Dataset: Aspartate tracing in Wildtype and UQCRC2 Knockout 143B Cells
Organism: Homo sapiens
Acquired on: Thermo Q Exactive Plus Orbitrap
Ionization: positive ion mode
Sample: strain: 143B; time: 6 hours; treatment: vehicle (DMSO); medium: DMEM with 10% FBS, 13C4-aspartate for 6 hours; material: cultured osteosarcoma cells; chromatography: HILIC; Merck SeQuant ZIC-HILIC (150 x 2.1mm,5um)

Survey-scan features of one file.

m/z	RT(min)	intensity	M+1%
193.143	2.06	9.6e4	-
153.138	2.06	9.4e4	-
99.092	2.06	8.9e4	-
240.232	2.06	7.5e4	-
150.128	2.06	6.7e4	-
88.112	2.06	6.7e4	-
161.107	2.06	6.5e4	-
209.107	2.06	5.7e4	-
121.065	2.06	5.0e4	-
344.227	2.09	3.9e5	16
815.694	2.09	2.1e5	-
302.305	2.09	5.0e4	-
168.138	2.11	4.8e4	-
611.184	2.11	4.3e4	-
300.201	2.13	3.4e5	-
121.068	2.13	3.3e5	14
202.086	2.13	2.6e5	-
212.164	2.13	1.7e5	-
219.113	2.13	1.6e5	-
246.242	2.13	7.4e4	-
194.154	2.13	5.9e4	-
220.133	2.13	4.6e4	-
460.217	2.16	1.7e5	-
313.175	2.16	9.7e4	-
287.113	2.16	8.6e4	-
358.233	2.16	6.2e4	-
181.059	2.16	4.9e4	-
842.661	2.16	3.7e4	-
284.197	2.18	2.6e5	-
176.074	2.18	2.5e5	-
196.097	2.18	1.9e5	-
256.175	2.18	1.7e5	-
116.071	2.18	1.3e5	-
198.149	2.18	1.2e5	-
140.107	2.18	9.2e4	-
136.076	2.18	8.6e4	-
163.123	2.18	7.2e4	-
192.159	2.18	6.8e4	-
122.097	2.18	5.1e4	-
257.149	2.18	5.1e4	-
200.128	2.18	4.7e4	-
227.127	2.18	4.2e4	-
402.212	2.21	3.2e5	-
186.112	2.21	2.1e5	-
133.086	2.21	2.1e5	-
202.107	2.21	1.8e5	-
272.185	2.21	1.5e5	-
573.237	2.21	1.3e5	-
174.149	2.21	1.2e5	-
353.116	2.21	9.6e4	-
166.086	2.21	9.4e4	-
184.169	2.21	8.9e4	-
177.112	2.21	8.5e4	-
544.457	2.21	6.3e4	-
112.076	2.21	6.0e4	-
158.117	2.21	5.3e4	-
210.112	2.21	4.8e4	-
158.081	2.21	4.2e4	-
370.354	2.21	4.1e4	-
114.055	2.21	4.1e4	-
228.123	2.23	8.2e4	-
212.105	2.23	7.8e4	-
324.217	2.23	6.2e4	-
154.086	2.23	5.8e4	-
171.157	2.23	5.6e4	-
213.123	2.23	5.5e4	-
105.037	2.23	5.3e4	-
232.190	2.26	3.7e5	-
267.145	2.26	1.4e5	-
126.091	2.26	7.8e4	-
237.196	2.26	6.6e4	-
156.991	2.28	1.1e5	-
227.175	2.28	7.7e4	-
109.076	2.28	5.5e4	-
158.986	2.28	4.8e4	-
215.978	2.30	2.0e5	-
214.099	2.30	1.2e5	-
224.128	2.30	1.2e5	-
212.105	2.30	9.8e4	-
212.081	2.30	5.0e4	-
82.014	2.30	4.2e4	-
212.086	2.33	1.1e5	-
115.964	2.33	8.1e4	-
209.066	2.33	6.8e4	-
389.345	2.33	6.8e4	-
219.185	2.33	5.7e4	-
249.185	2.33	4.4e4	-
187.107	2.33	3.3e4	-
139.086	2.33	2.9e4	-
123.040	2.35	1.7e5	-
148.097	2.35	3.9e4	-
76.076	2.35	3.6e4	-
157.988	2.35	3.5e4	-
75.094	2.35	3.4e4	-
212.084	2.38	1.1e5	-
204.138	2.38	4.1e4	-
204.123	2.38	3.9e4	-
132.081	2.38	3.7e4	-
206.190	2.38	3.6e4	-
99.092	2.38	3.4e4	-
760.461	2.38	3.1e4	-
160.076	2.40	1.2e5	-
139.988	2.40	8.7e4	-
141.102	2.40	4.2e4	-
207.017	2.40	3.8e4	-
172.097	2.43	9.4e4	-
137.025	2.43	5.9e4	-
138.055	2.43	4.4e4	-
189.122	2.43	4.4e4	-
223.169	2.43	3.9e4	-
141.983	2.43	3.1e4	-
154.123	2.45	7.2e4	-
429.278	2.45	6.3e4	-
521.327	2.45	4.3e4	-
230.139	2.45	4.2e4	-
251.070	2.45	3.6e4	-
165.091	2.45	3.5e4	-
148.133	2.45	3.1e4	-
98.060	2.45	3.1e4	-
74.098	2.47	1.6e5	-
168.123	2.47	5.4e4	-
110.071	2.47	5.1e4	-
161.132	2.47	4.5e4	-
161.096	2.50	8.1e4	-
186.185	2.50	6.9e4	-
221.074	2.50	6.0e4	-
284.170	2.50	4.9e4	-
73.029	2.50	4.4e4	-
173.154	2.50	3.3e4	-
119.086	2.52	3.9e5	10
194.081	2.52	9.0e4	-
179.091	2.52	6.7e4	-
222.116	2.52	5.1e4	-
253.216	2.52	5.1e4	-
308.279	2.52	4.9e4	-
235.205	2.52	3.9e4	-
151.112	2.52	3.7e4	-
146.081	2.55	7.4e4	-
284.294	2.55	4.4e4	-
150.112	2.55	4.4e4	-
120.066	2.55	4.2e4	-
267.195	2.55	4.1e4	-
135.117	2.55	3.3e4	-
172.146	2.57	7.6e4	-
152.100	2.57	5.8e4	-
217.107	2.57	4.1e4	-
716.436	2.57	3.8e4	-
458.383	2.57	3.2e4	-
332.331	2.60	9.2e4	-
245.165	2.60	6.4e4	-
152.070	2.60	6.3e4	-
113.071	2.60	6.0e4	-
760.219	2.60	4.1e4	-
125.096	2.60	3.4e4	-
242.284	2.62	1.4e5	-
93.037	2.62	8.2e4	-
850.783	2.62	3.5e4	-
212.109	2.62	3.3e4	-
142.086	2.64	7.3e4	-
183.075	2.64	4.6e4	-
352.305	2.64	4.1e4	-
124.039	2.64	3.9e4	-
109.065	2.64	3.6e4	-
848.513	2.64	3.4e4	-
162.058	2.67	1.1e5	-
187.096	2.67	5.1e4	-
76.076	2.67	4.4e4	-
89.073	2.67	3.7e4	-
708.510	2.69	4.0e4	-
90.018	2.69	3.5e4	-
199.096	2.69	2.8e4	-
256.263	2.72	5.5e4	-
88.079	2.72	5.4e4	-
138.017	2.72	3.8e4	-
824.767	2.72	2.9e4	-
212.087	2.74	9.3e4	-
144.102	2.74	6.1e4	-
171.157	2.74	5.4e4	-
663.453	2.74	4.3e4	-
214.253	2.74	4.3e4	-
199.217	2.74	3.2e4	-
176.143	2.77	4.6e4	-
760.461	2.77	4.4e4	-
132.066	2.77	3.6e4	-
127.123	2.79	1.0e5	-
420.331	2.79	6.2e4	-
509.184	2.79	6.1e4	-
133.076	2.81	3.1e5	-
136.062	2.81	2.6e5	-
213.138	2.81	2.3e5	-
258.196	2.81	1.6e5	-
352.182	2.81	1.6e5	-
170.165	2.81	1.5e5	-
181.108	2.81	7.1e4	-
191.085	2.81	7.0e4	-
128.143	2.81	6.1e4	-
137.107	2.81	6.0e4	-
137.071	2.81	5.3e4	-
223.015	2.84	1.1e5	-
466.026	2.84	9.8e4	-
119.090	2.84	9.1e4	-
168.069	2.84	7.8e4	-
235.080	2.84	5.3e4	-
400.068	2.86	1.2e5	-
284.331	2.89	2.0e5	-
357.006	2.89	1.9e5	-
464.030	2.89	1.8e5	-
170.117	2.89	7.8e4	-
355.011	2.91	3.8e5	-
221.017	2.91	2.8e5	-
118.069	2.91	1.9e5	-
218.175	2.91	1.7e5	-
445.164	2.91	8.8e4	-
116.053	2.93	2.2e5	-
296.043	2.93	1.9e5	-
144.065	2.93	1.7e5	-
552.635	2.96	8.8e4	-
159.031	3.01	2.3e5	-
88.993	3.01	2.3e5	-
83.017	3.01	2.1e5	-
174.055	3.05	1.8e5	-
171.145	3.05	1.7e5	-
197.015	3.08	1.5e5	-
263.096	3.13	1.6e5	-
74.098	3.15	1.5e5	-
91.029	3.17	2.1e5	-
813.681	3.17	1.3e5	-
116.053	3.20	9.2e4	-
154.086	3.20	8.0e4	-
432.279	3.20	7.2e4	-
340.393	3.20	7.2e4	-
246.170	3.22	3.5e5	-
143.118	3.22	1.6e5	-
170.093	3.22	1.3e5	-
313.175	3.24	1.0e5	-
369.428	3.24	9.3e4	-
166.123	3.24	8.9e4	-
148.097	3.24	7.6e4	-
158.117	3.27	9.9e4	-
184.169	3.27	8.8e4	-
199.176	3.27	7.3e4	-
160.028	3.29	1.1e5	-
161.110	3.29	7.3e4	-
270.214	3.29	5.9e4	-
282.279	3.29	5.9e4	-
148.042	3.32	3.9e5	-
200.201	3.32	9.1e4	-
704.576	3.32	6.5e4	-
248.185	3.34	8.2e4	-
352.305	3.34	5.4e4	-
216.123	3.34	3.8e4	-
229.170	3.36	3.4e5	23
256.169	3.36	8.2e4	-
158.190	3.36	7.8e4	-
194.154	3.36	6.5e4	-
186.149	3.36	6.0e4	-
188.092	3.39	2.9e5	-
552.634	3.39	1.1e5	-
150.091	3.39	7.2e4	-
244.154	3.39	7.0e4	-
284.294	3.39	6.3e4	-
198.112	3.39	4.4e4	-
121.065	3.39	4.3e4	-
287.080	3.39	4.2e4	-
79.014	3.41	4.3e5	-
118.069	3.41	5.7e4	-
488.394	3.41	5.5e4	-
131.070	3.41	5.2e4	-
126.055	3.41	4.9e4	-
251.070	3.41	4.4e4	-
304.175	3.41	3.8e4	-
213.112	3.41	3.2e4	-
79.045	3.44	3.2e5	-
141.138	3.44	1.3e5	-
344.227	3.44	9.4e4	-
187.107	3.44	4.9e4	-
458.383	3.44	4.8e4	-
231.149	3.44	4.7e4	-
141.102	3.44	4.5e4	-
152.100	3.44	4.5e4	-
304.299	3.44	4.4e4	-
147.984	3.44	4.3e4	-
213.138	3.46	1.8e5	-
129.139	3.46	1.1e5	-
197.165	3.46	1.1e5	-
147.076	3.46	7.0e4	-
188.107	3.46	7.0e4	-
150.128	3.46	6.6e4	-
227.154	3.46	6.4e4	-
444.404	3.46	6.0e4	-
200.164	3.46	5.9e4	-
240.152	3.46	5.0e4	-
223.169	3.46	4.5e4	-
138.055	3.46	4.1e4	-
705.587	3.46	3.7e4	-
484.383	3.46	3.4e4	-
221.074	3.48	7.2e4	-
139.075	3.48	6.5e4	-
271.226	3.48	5.9e4	-
804.487	3.48	4.7e4	-
214.158	3.48	4.3e4	-
418.379	3.48	3.1e4	-
263.081	3.51	1.9e5	-
523.599	3.51	8.5e4	-
98.097	3.51	6.0e4	-
209.153	3.51	5.1e4	-
193.095	3.51	4.8e4	-
808.583	3.51	4.2e4	-
151.112	3.51	3.2e4	-
212.084	3.53	1.0e5	-
611.184	3.53	5.8e4	-
183.095	3.53	5.1e4	-
470.420	3.53	3.7e4	-
111.055	3.56	1.5e5	-
115.054	3.56	5.8e4	-
90.018	3.56	5.0e4	-
95.049	3.56	4.9e4	-
165.102	3.56	3.6e4	-
118.123	3.58	9.2e4	-
106.086	3.58	7.9e4	-
144.102	3.58	6.8e4	-
177.112	3.58	6.2e4	-
132.065	3.58	6.2e4	-
147.055	3.58	5.4e4	-
335.279	3.58	4.2e4	-
148.076	3.58	4.2e4	-
159.157	3.58	4.1e4	-
264.084	3.58	3.9e4	-
81.070	3.61	9.3e4	-
198.185	3.61	6.4e4	-
183.074	3.61	5.5e4	-
270.214	3.61	5.3e4	-
76.076	3.61	5.0e4	-
210.196	3.61	4.3e4	-
206.117	3.61	4.3e4	-
214.180	3.61	3.9e4	-
610.183	3.63	1.1e5	-
115.095	3.63	7.5e4	-
253.216	3.63	6.0e4	-
124.112	3.63	5.9e4	-
134.081	3.63	5.8e4	-
130.050	3.63	5.6e4	-
202.122	3.63	5.1e4	-
147.065	3.65	1.3e5	-
163.075	3.65	9.7e4	-
123.117	3.65	5.9e4	-
168.102	3.65	5.4e4	-
760.461	3.65	5.3e4	-
358.233	3.65	4.8e4	-
267.195	3.65	4.5e4	-
187.107	3.65	4.4e4	-
195.081	3.65	4.1e4	-
237.185	3.65	3.7e4	-
213.112	3.68	4.7e4	-
157.079	3.70	3.4e5	-
133.076	3.70	2.7e5	-
79.045	3.70	1.9e5	-
417.376	3.70	1.7e5	-
184.189	3.70	1.3e5	-
429.278	3.70	5.4e4	-
637.467	3.70	5.1e4	-
222.149	3.70	4.4e4	-
304.190	3.70	3.2e4	-
242.175	3.70	3.0e4	-
79.029	3.73	3.3e5	-
124.076	3.73	3.0e5	-
121.040	3.73	2.3e5	-
139.050	3.73	1.9e5	-
96.081	3.73	8.1e4	-
113.071	3.73	7.6e4	-
105.045	3.73	7.0e4	-
226.180	3.73	6.4e4	-
168.123	3.73	5.6e4	-
107.086	3.73	4.6e4	-
848.512	3.73	4.1e4	-
173.081	3.73	4.0e4	-
700.424	3.73	3.8e4	-
171.157	3.75	5.9e4	-
157.097	3.75	5.5e4	-
230.248	3.77	6.8e4	-
106.065	3.77	6.1e4	-
167.107	3.77	5.8e4	-
274.055	3.77	5.5e4	-
166.097	3.77	4.9e4	-
270.315	3.77	3.1e4	-
196.077	3.80	1.1e5	-
171.078	3.80	7.6e4	-
200.143	3.80	7.6e4	-
144.102	3.80	5.6e4	-
225.138	3.80	4.0e4	-
200.128	3.80	3.7e4	-
201.123	3.80	3.2e4	-
228.268	3.82	9.3e4	-
176.143	3.82	5.9e4	-
274.216	3.82	4.9e4	-
195.138	3.82	4.2e4	-
129.066	3.82	3.7e4	-
161.132	3.82	3.6e4	-
348.216	3.82	3.5e4	-
137.025	3.82	2.8e4	-
